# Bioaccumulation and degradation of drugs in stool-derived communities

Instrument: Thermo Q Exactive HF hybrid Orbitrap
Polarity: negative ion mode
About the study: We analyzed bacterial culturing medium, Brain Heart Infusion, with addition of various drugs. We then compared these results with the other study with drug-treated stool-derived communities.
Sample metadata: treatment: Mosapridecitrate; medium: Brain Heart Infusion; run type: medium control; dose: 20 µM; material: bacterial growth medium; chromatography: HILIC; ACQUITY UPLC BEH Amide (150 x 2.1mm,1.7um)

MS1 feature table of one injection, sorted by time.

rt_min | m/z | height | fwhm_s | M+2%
1.40 | 359.146 | 2.7e5 | 6 | -
1.40 | 158.050 | 1.5e5 | 12 | -
1.41 | 100.933 | 9.4e5 | 39 | -
1.41 | 82.953 | 6.5e5 | 17 | -
1.41 | 267.109 | 5.0e5 | 8 | -
1.41 | 167.001 | 4.5e5 | 6 | -
1.41 | 262.039 | 4.1e5 | 6 | -
1.41 | 325.013 | 3.5e5 | 6 | -
1.41 | 332.021 | 3.2e5 | 8 | -
1.41 | 247.044 | 3.2e5 | 12 | -
1.41 | 290.125 | 2.5e5 | 5 | -
1.41 | 256.838 | 2.3e5 | 10 | -
1.41 | 384.178 | 1.8e5 | 7 | -
1.41 | 287.033 | 1.4e5 | 9 | -
1.42 | 314.115 | 1.3e6 | 6 | -
1.42 | 61.987 | 7.4e5 | 9 | -
1.42 | 159.046 | 5.8e5 | 13 | -
1.42 | 270.099 | 3.4e5 | 5 | -
1.42 | 142.050 | 3.4e5 | 10 | -
1.42 | 240.028 | 3.1e5 | 9 | -
1.42 | 215.973 | 2.9e5 | 11 | -
1.42 | 316.151 | 2.6e5 | 6 | -
1.42 | 273.109 | 2.3e5 | 15 | -
1.42 | 274.130 | 2.1e5 | 7 | -
1.42 | 361.126 | 1.9e5 | 6 | -
1.42 | 275.095 | 1.8e5 | 5 | -
1.42 | 264.074 | 1.7e5 | 7 | -
1.42 | 382.162 | 6.8e5 | 5 | -
1.42 | 436.184 | 3.1e5 | 5 | -
1.42 | 391.136 | 1.7e5 | 7 | -
1.42 | 198.077 | 1.6e5 | 13 | -
1.42 | 179.034 | 1.6e5 | 17 | -
1.42 | 270.059 | 1.5e5 | 7 | -
1.43 | 313.141 | 3.5e5 | 5 | -
1.43 | 367.162 | 3.5e5 | 5 | -
1.43 | 303.083 | 2.8e5 | 7 | -
1.43 | 257.078 | 2.4e5 | 7 | -
1.43 | 96.008 | 2.2e5 | 7 | -
1.43 | 182.057 | 1.8e5 | 6 | -
1.43 | 393.037 | 1.4e5 | 12 | -
1.44 | 133.023 | 9.8e5 | 2 | -
1.44 | 315.119 | 3.2e5 | 8 | -
1.44 | 216.051 | 2.9e5 | 7 | -
1.44 | 388.188 | 2.6e5 | 7 | -
1.44 | 301.997 | 1.5e5 | 9 | -
1.44 | 411.225 | 7.0e5 | 8 | -
1.44 | 232.975 | 2.4e5 | 14 | -
1.44 | 203.082 | 2.2e5 | 8 | -
1.44 | 158.070 | 1.4e5 | 9 | -
1.44 | 344.147 | 1.4e5 | 7 | -
1.45 | 263.071 | 1.3e6 | 15 | -
1.45 | 125.046 | 1.0e6 | 7 | -
1.45 | 115.920 | 9.5e5 | 20 | -
1.45 | 201.088 | 6.5e5 | 7 | -
1.45 | 246.065 | 2.3e5 | 5 | -
1.45 | 248.078 | 1.8e5 | 8 | -
1.45 | 126.066 | 1.7e5 | 7 | -
1.45 | 289.039 | 1.4e5 | 11 | -
1.45 | 80.964 | 1.4e5 | 5 | -
1.45 | 188.998 | 1.4e5 | 16 | -
1.45 | 255.099 | 1.4e5 | 9 | -
1.45 | 325.184 | 1.3e5 | 11 | -
1.46 | 246.088 | 5.2e5 | 7 | -
1.46 | 157.061 | 2.3e5 | 8 | -
1.46 | 259.094 | 2.1e5 | 9 | -
1.46 | 336.130 | 2.0e5 | 8 | -
1.46 | 162.982 | 1.4e5 | 15 | -
1.46 | 410.160 | 1.4e5 | 5 | -
1.47 | 182.996 | 6.0e5 | 10 | -
1.47 | 310.120 | 3.6e5 | 9 | -
1.47 | 369.130 | 3.4e5 | 4 | -
1.47 | 213.088 | 2.2e5 | 8 | -
1.47 | 298.104 | 1.8e5 | 5 | -
1.47 | 339.123 | 1.6e5 | 5 | -
1.48 | 316.107 | 4.3e5 | 7 | -
1.48 | 248.023 | 4.2e5 | 8 | -
1.48 | 153.066 | 1.4e5 | 13 | -
1.48 | 248.033 | 5.9e5 | 5 | 33
1.48 | 346.115 | 5.5e5 | 5 | -
1.48 | 380.114 | 1.3e5 | 4 | -
1.49 | 258.062 | 4.0e5 | 5 | -
1.49 | 300.073 | 2.4e5 | 5 | -
1.49 | 183.041 | 2.0e5 | 6 | -
1.49 | 398.193 | 1.8e5 | 7 | -
1.49 | 168.102 | 1.3e5 | 7 | -
1.50 | 454.183 | 5.3e5 | 5 | -
1.50 | 326.050 | 4.3e5 | 5 | -
1.50 | 152.035 | 3.0e5 | 5 | -
1.50 | 230.050 | 1.3e5 | 8 | -
1.51 | 333.083 | 2.8e5 | 8 | -
1.51 | 119.034 | 5.1e5 | 2 | -
1.51 | 232.939 | 1.6e5 | 10 | -
1.52 | 117.018 | 1.5e6 | 3 | -
1.52 | 68.995 | 1.1e6 | 3 | -
1.52 | 196.072 | 5.9e5 | 7 | -
1.52 | 270.066 | 4.5e5 | 6 | -
1.52 | 176.082 | 3.4e5 | 9 | -
1.52 | 112.963 | 3.2e5 | 16 | -
1.52 | 245.045 | 1.9e5 | 8 | -
1.52 | 296.042 | 1.6e5 | 6 | -
